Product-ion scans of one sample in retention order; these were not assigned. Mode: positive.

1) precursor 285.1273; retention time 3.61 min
strong (>30%): 140.9937
medium (5-30%): 106.0008 112.9938 126.0891 128.0468 141.9803 142.0010 143.9930 144.0098 221.1054

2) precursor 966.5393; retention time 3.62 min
strong (>30%): 360.1795
medium (5-30%): 229.1293 263.1219 361.1834 409.1993 480.2789 508.2733 509.2744 607.3510
weak (<5%): 381.2025

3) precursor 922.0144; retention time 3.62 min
strong (>30%): 922.0135
medium (5-30%): 229.1318 230.0903
weak (<5%): 102.0133 107.9242 148.0263 173.0993 215.1135 230.1322 677.9779

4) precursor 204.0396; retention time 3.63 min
strong (>30%): 144.0094
medium (5-30%): 116.0086 140.9773 145.0139 145.9451 160.9705 163.9997 193.0084
weak (<5%): 102.9256 104.9896

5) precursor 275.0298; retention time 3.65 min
strong (>30%): 144.0099
medium (5-30%): 98.9308 116.9448 131.9752 134.9623 145.0135 174.9794 175.9858 194.9707 229.0227

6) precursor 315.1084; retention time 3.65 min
strong (>30%): 104.9907 149.0255
medium (5-30%): 98.9317 110.0309 116.9454 134.9597 150.0295 176.9605 194.9726 212.9865

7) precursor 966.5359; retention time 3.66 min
strong (>30%): 229.1346 360.1811
medium (5-30%): 169.1001 230.0908 263.1220 361.1844 409.2007 480.2770 508.2729 607.3453

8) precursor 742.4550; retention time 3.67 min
strong (>30%): 155.0483 183.1218 211.1188 231.1492 302.1355 324.2153 399.1920 441.3007 625.3709 742.4484

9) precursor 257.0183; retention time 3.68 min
strong (>30%): 98.9310 116.9460 134.9605 229.0203
medium (5-30%): 101.9062 152.9744 155.9466 169.0445 194.9731 212.9836

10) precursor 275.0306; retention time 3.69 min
strong (>30%): 144.0087
medium (5-30%): 98.9313 116.9463 134.9601 145.0135 175.9849 176.9587 194.9735 200.9820 229.0218

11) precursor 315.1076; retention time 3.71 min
strong (>30%): 104.9911 149.0260
medium (5-30%): 98.9307 116.9452 144.0304 150.0284 152.9725 194.9737 212.9854 255.0037

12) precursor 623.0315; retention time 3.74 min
strong (>30%): 540.0031 623.0319
medium (5-30%): 393.9613 413.9687 415.9644 455.9808 475.9887 477.9828 541.0043 558.0146

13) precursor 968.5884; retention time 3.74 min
strong (>30%): 473.2713
medium (5-30%): 195.0856 230.0910 298.1595 376.2113 397.2351 474.2729 496.3117 497.3060 968.5873

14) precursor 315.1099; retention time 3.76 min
strong (>30%): 104.9903 149.0256
medium (5-30%): 98.9305 116.9466 134.9583 144.0313 152.9759 176.9607 194.9719 212.9861

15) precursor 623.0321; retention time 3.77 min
strong (>30%): 477.9845 540.0025 623.0316
medium (5-30%): 393.9604 413.9668 415.9630 455.9818 475.9873 541.0065 558.0151

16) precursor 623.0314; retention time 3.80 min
strong (>30%): 540.0028 623.0319
medium (5-30%): 393.9612 413.9670 415.9626 455.9797 475.9889 477.9850 541.0052 558.0136

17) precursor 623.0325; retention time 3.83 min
strong (>30%): 477.9836 540.0031 623.0322
medium (5-30%): 393.9620 413.9673 415.9644 455.9812 475.9871 541.0048 558.0142

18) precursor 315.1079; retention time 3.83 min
strong (>30%): 104.9906 149.0260 194.9726
medium (5-30%): 98.9315 116.9473 134.9588 150.0292 152.9753 176.9590 212.9851

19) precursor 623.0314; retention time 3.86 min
strong (>30%): 477.9843 540.0029 623.0316
medium (5-30%): 393.9607 413.9681 415.9636 455.9800 475.9880 541.0066 558.0143

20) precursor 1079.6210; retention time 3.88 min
strong (>30%): 473.2718
medium (5-30%): 409.2010 474.2759 508.2736 607.3478
weak (<5%): 509.2738

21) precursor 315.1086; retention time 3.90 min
strong (>30%): 104.9912 149.0255 194.9729
medium (5-30%): 98.9312 116.9471 134.9600 150.0288 152.9724 176.9594 212.9843

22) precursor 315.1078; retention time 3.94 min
strong (>30%): 104.9911 149.0260
medium (5-30%): 98.9322 116.9455 134.9597 150.0294 152.9736 176.9603 194.9716 212.9857

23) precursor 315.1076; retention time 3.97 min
strong (>30%): 104.9911 149.0258
medium (5-30%): 98.9329 116.9456 134.9611 150.0280 176.9618 194.9707 212.9871 292.9680

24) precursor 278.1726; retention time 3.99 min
strong (>30%): 91.0085 105.0274 117.0298 155.0523 179.0554 191.0577 205.0752 218.0846 233.1101 278.1726

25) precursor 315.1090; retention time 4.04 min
strong (>30%): 104.9905 149.0258
medium (5-30%): 98.9309 116.9449 129.0649 134.9590 150.0289 176.9577 194.9705 212.9874

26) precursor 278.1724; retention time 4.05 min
strong (>30%): 91.0082 105.0274 117.0297 155.0523 179.0554 191.0579 205.0748 218.0844 233.1099 278.1725

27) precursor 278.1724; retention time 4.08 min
strong (>30%): 91.0087 105.0273 117.0296 155.0526 179.0556 191.0577 205.0748 218.0846 233.1097 278.1726

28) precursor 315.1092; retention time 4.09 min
strong (>30%): 149.0255 194.9723
medium (5-30%): 98.9310 104.9904 116.9456 134.9596 150.0286 158.0827 176.9581 212.9851

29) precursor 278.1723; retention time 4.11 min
strong (>30%): 91.0085 105.0273 117.0294 155.0522 179.0547 191.0577 205.0751 218.0840 233.1099 278.1731

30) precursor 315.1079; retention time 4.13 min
strong (>30%): 104.9911 149.0254 194.9733
medium (5-30%): 98.9321 116.9460 134.9573 150.0296 152.9747 176.9592 212.9845

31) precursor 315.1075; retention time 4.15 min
strong (>30%): 104.9903 149.0257
medium (5-30%): 98.9322 116.9460 134.9599 150.0298 152.9753 176.9594 194.9730 212.9852

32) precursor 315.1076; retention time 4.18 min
strong (>30%): 98.9310 104.9906 149.0256 194.9727
medium (5-30%): 116.9477 129.0638 134.9594 150.0278 176.9612 212.9849

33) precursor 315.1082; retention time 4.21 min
strong (>30%): 104.9906 149.0261 194.9735
medium (5-30%): 98.9312 116.9452 134.9599 150.0274 152.9745 176.9601 212.9846

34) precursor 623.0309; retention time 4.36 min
strong (>30%): 540.0032 623.0319
medium (5-30%): 331.9400 393.9612 415.9612 455.9830 475.9859 477.9829 541.0063 558.0147

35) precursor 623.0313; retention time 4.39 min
strong (>30%): 477.9852 540.0027 623.0322
medium (5-30%): 393.9618 413.9675 415.9662 455.9798 475.9876 541.0059 558.0135

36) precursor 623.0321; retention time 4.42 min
strong (>30%): 540.0032 623.0322
medium (5-30%): 393.9609 413.9688 415.9632 455.9824 475.9887 477.9848 541.0042 558.0147

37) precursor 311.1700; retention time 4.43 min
strong (>30%): 153.0220 209.0925
medium (5-30%): 111.0028 135.0081 181.0199 181.0928 191.0783 210.0954 219.0796 237.0924

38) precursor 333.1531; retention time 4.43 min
strong (>30%): 149.0255
medium (5-30%): 104.9905 150.0280 194.9727 212.9883 215.9612 292.9698 331.1938 333.1508

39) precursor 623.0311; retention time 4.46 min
strong (>30%): 477.9837 540.0032 623.0325
medium (5-30%): 393.9622 413.9701 415.9641 455.9821 475.9884 541.0078 558.0137

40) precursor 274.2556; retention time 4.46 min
strong (>30%): 274.2564
medium (5-30%): 70.0137 88.0290 98.9325 102.0505 106.0421 134.9659 230.2282 233.0443 256.2401

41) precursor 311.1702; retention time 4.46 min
strong (>30%): 188.9385 191.0786 209.0933
medium (5-30%): 107.0451 152.9114 153.0219 170.9237 190.9369 210.0944 237.0927

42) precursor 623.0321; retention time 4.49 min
strong (>30%): 540.0030 623.0331
medium (5-30%): 331.9403 393.9591 413.9671 455.9814 475.9877 477.9840 541.0052 558.0140

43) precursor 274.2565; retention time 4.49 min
strong (>30%): 274.2575
medium (5-30%): 98.9342 106.0452 107.9249 116.9466 134.9571 191.0562 227.0409 230.2260 256.2440

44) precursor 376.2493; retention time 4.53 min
strong (>30%): 292.1861 302.1703 376.2488
medium (5-30%): 208.1181 209.1033 218.1052 275.1575 293.1726 303.1746
weak (<5%): 125.0323

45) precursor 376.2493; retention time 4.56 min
strong (>30%): 302.1704 376.2486
medium (5-30%): 208.1186 209.1029 218.1055 275.1562 292.1855 293.1711 303.1726
weak (<5%): 294.1706

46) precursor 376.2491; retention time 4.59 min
strong (>30%): 292.1864 376.2501
medium (5-30%): 209.1024 218.1055 275.1529 293.1719 294.1761 302.1705 303.1752
weak (<5%): 219.0901

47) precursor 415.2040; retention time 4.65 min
strong (>30%): 119.0461
medium (5-30%): 107.0427 108.0495 109.0599 120.0502 133.0303 135.0447 175.0014 292.9659 337.0945

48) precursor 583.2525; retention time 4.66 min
strong (>30%): 251.0958 583.2527
medium (5-30%): 343.1171 402.1722 437.1888 495.2015 565.2491 566.2209 568.2322 569.2286

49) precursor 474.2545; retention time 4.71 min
strong (>30%): 120.9262 163.9771 311.2437
medium (5-30%): 145.9627 194.9778 237.2020 311.2072 312.2460 363.1657 431.2097

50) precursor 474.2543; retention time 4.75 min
strong (>30%): 311.2422 431.2086
medium (5-30%): 120.9276 163.9789 194.9768 251.0267 312.2448 413.1937 432.2139 474.2511

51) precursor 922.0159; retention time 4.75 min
strong (>30%): 474.2532 922.0160
medium (5-30%): 431.2093 475.2552 496.2389
weak (<5%): 134.9676 228.9578 311.2421 434.2709 452.2613

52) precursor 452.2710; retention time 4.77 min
strong (>30%): 311.2427
medium (5-30%): 280.2457 312.2466
weak (<5%): 121.0612 135.0802

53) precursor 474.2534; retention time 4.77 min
strong (>30%): 311.2418 431.2100
medium (5-30%): 120.9268 194.9754 312.2458 351.2371 413.1974 432.2124 474.2557

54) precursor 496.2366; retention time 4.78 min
strong (>30%): 167.9491 435.1804 496.2355
medium (5-30%): 124.8982 185.9598 234.9760 436.1830 453.1959
weak (<5%): 142.9113 198.9439

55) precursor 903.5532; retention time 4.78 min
strong (>30%): 311.2425 452.2721
medium (5-30%): 216.0386 280.2452 312.2494 391.2129 434.2600 453.2776 474.2543 496.2335

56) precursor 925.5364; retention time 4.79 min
strong (>30%): 474.2535 922.0200
medium (5-30%): 312.2498 431.2088 432.2101 435.1775 475.2570 496.2383 923.0196 924.0295

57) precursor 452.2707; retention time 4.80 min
strong (>30%): 311.2425
medium (5-30%): 280.2448 312.2477
weak (<5%): 83.0374 135.0804

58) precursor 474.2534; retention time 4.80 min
strong (>30%): 311.2421 431.2094
medium (5-30%): 120.9277 194.9750 312.2465 351.2392 413.1976 432.2145 474.2544
weak (<5%): 307.0971

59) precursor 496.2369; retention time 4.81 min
strong (>30%): 435.1826 496.2344
medium (5-30%): 124.8983 161.0659 167.9490 185.9628 241.1236 311.2430 436.1830 453.1957

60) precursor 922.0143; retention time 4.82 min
strong (>30%): 922.0180
medium (5-30%): 431.2056 435.1902 474.2527 475.2608
weak (<5%): 228.9610 343.9267 496.2450

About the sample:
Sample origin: Pseudomonas fluorescens
MS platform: impact HD
Setting: growth temperature 28 C
Strain: DSM 106121
Medium: DSMZ medium 1
Extract: water
Project: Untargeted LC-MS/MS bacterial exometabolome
